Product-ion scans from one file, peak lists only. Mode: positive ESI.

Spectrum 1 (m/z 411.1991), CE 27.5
strong (>30%): 411.199
weak (<5%): 81.034 249.147 85.029 81.070 91.055 69.034 70.066 86.097

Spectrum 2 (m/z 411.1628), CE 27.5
strong (>30%): 411.161
weak (<5%): 267.108 249.099 309.118 203.053 207.087 291.107 163.039 351.130 231.135 393.191 85.029 189.076 205.071 231.086 255.106 371.815

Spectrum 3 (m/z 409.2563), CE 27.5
strong (>30%): 409.256
weak (<5%): 349.169 81.071 331.158 93.071 295.151 367.181 67.055 86.097 309.169

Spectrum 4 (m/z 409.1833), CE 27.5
strong (>30%): 409.183
weak (<5%): 81.070

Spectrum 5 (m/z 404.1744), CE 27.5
strong (>30%): 98.976 404.175 253.038 235.028 116.986 137.060
medium (5-30%): 226.112 134.997 276.055 56.966 344.153 140.002 244.122
weak (<5%): 122.037

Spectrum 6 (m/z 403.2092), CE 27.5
strong (>30%): 403.209
weak (<5%): 105.070 81.071 93.071 119.086 56.966 95.086 97.065 107.086 109.102 91.055 145.101 55.055 67.055 79.055 95.050 129.019 84.081

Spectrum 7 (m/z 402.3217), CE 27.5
strong (>30%): 87.045 402.320 67.055 55.055
medium (5-30%): 241.184

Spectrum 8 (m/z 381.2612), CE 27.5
strong (>30%): 381.261
weak (<5%): 285.102 267.091 81.071 93.070 69.071 79.055 102.992 105.071 300.923 363.274

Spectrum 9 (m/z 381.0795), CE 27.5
strong (>30%): 381.080
weak (<5%): 70.016 201.016 219.026 70.020 56.049 90.877

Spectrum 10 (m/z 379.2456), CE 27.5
strong (>30%): 379.246
weak (<5%): 69.962 162.118

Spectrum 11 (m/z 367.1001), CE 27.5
strong (>30%): 367.100
weak (<5%): 121.029 85.029 86.097 112.991 206.045 56.965 70.066 97.029 98.976 120.081 131.002 69.034 71.050 84.045 349.083

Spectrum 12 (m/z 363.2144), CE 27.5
strong (>30%): 363.214
weak (<5%): 137.057 235.131 96.081 112.076 249.147 296.944

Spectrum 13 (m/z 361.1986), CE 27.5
strong (>30%): 361.199
weak (<5%): 67.055 79.055 86.097 95.086 105.071 104.107 121.102 331.128 84.938 143.997 167.061

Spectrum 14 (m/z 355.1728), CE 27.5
strong (>30%): 355.173
weak (<5%): 201.055 91.055 137.060 201.037

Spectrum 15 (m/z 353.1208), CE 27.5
strong (>30%): 353.121
weak (<5%): 146.060 85.029 98.976 163.040 175.039 179.033 185.042 265.071 70.066 97.029 69.034 72.082 127.039 190.060 219.065 338.085 145.028

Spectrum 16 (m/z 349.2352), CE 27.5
strong (>30%): 349.235
weak (<5%): 179.143 111.045 91.055 81.070 123.081 55.055 93.070 95.086 133.101 69.071 107.086 119.086 67.055 83.050 112.048 277.139 289.218

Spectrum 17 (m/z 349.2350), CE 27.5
strong (>30%): 349.235
weak (<5%): 123.081 179.143 55.055 83.050 111.044 81.071 112.048 95.086 109.065 111.015 314.285

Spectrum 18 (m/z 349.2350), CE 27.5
strong (>30%): 349.235
weak (<5%): 179.144 209.115 95.086 123.081 129.058 55.055 78.870 93.070 160.945 209.046 216.071

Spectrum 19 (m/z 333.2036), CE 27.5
strong (>30%): 333.204
weak (<5%): 98.985 292.853 297.340

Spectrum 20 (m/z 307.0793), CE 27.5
strong (>30%): 307.079
medium (5-30%): 202.891
weak (<5%): 135.033 275.043 133.035 117.022 123.918 115.100 289.094 116.848 179.058 231.053 86.012 159.051 63.953 89.068

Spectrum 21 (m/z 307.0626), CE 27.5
strong (>30%): 261.031
medium (5-30%): 219.020 243.020 177.010

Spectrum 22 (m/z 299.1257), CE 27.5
strong (>30%): 267.090 285.101
medium (5-30%): 56.966 249.080 185.049 203.059
weak (<5%): 290.106 98.976 139.007

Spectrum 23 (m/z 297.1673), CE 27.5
strong (>30%): 297.167
weak (<5%): 70.878 86.097 224.013

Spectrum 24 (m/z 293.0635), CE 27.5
strong (>30%): 293.063
weak (<5%): 70.554 161.029 60.374 78.116 231.690 55.756

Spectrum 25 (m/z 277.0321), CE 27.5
strong (>30%): 277.032
medium (5-30%): 70.169 56.408 87.882 211.728 89.321 67.271

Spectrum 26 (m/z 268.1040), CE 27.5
strong (>30%): 136.062
medium (5-30%): 268.104

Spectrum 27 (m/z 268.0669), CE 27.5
strong (>30%): 263.029 245.051
medium (5-30%): 185.030 221.018 179.007 203.040 245.019 227.040 119.019 157.035
weak (<5%): 121.017 127.039

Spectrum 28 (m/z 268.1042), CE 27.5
strong (>30%): 136.062
medium (5-30%): 268.104

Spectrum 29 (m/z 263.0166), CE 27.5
strong (>30%): 263.016
medium (5-30%): 259.989 69.048 140.133 161.814

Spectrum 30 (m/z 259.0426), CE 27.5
strong (>30%): 259.043
weak (<5%): 112.991 169.044 85.029 98.976 97.029 56.966 72.081 178.050 69.034 84.081 86.097 84.045 138.055 207.213 87.044 235.051

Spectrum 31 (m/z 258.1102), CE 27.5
strong (>30%): 104.107
medium (5-30%): 258.110 125.000 86.097 184.074 60.082

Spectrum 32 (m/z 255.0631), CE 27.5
strong (>30%): 123.056
medium (5-30%): 106.029
weak (<5%): 255.064

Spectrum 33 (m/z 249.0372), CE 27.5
strong (>30%): 249.037
medium (5-30%): 118.086 94.930 143.019 189.029

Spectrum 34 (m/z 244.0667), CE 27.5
strong (>30%): 220.021 178.010 119.018 101.007
medium (5-30%): 221.017 160.000 161.030 120.020 179.040 218.042 202.010 177.010 102.008 226.010 219.020 142.035 137.030 179.008

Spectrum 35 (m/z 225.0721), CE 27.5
strong (>30%): 119.019 101.009 142.035 179.040 161.029
medium (5-30%): 219.021 177.009 137.030 124.025 160.045 158.999 184.046 82.998

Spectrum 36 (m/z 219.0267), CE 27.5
strong (>30%): 219.026
medium (5-30%): 84.081 102.092 70.066 104.133

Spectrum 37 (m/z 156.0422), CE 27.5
strong (>30%): 156.042
medium (5-30%): 74.097 130.063 112.053
weak (<5%): 96.969

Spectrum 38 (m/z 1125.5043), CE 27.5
strong (>30%): 643.239 583.219
medium (5-30%): 441.193 555.224 467.172 496.170 642.232 495.165 481.147 453.152 468.178 439.135 469.189 425.163
weak (<5%): 644.240 584.221

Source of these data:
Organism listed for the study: Calystegia hederacea
Instrument: Q Exactive
Data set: Reference metabolome of Calystegia hederacea, several tissues, redundant spectra removed
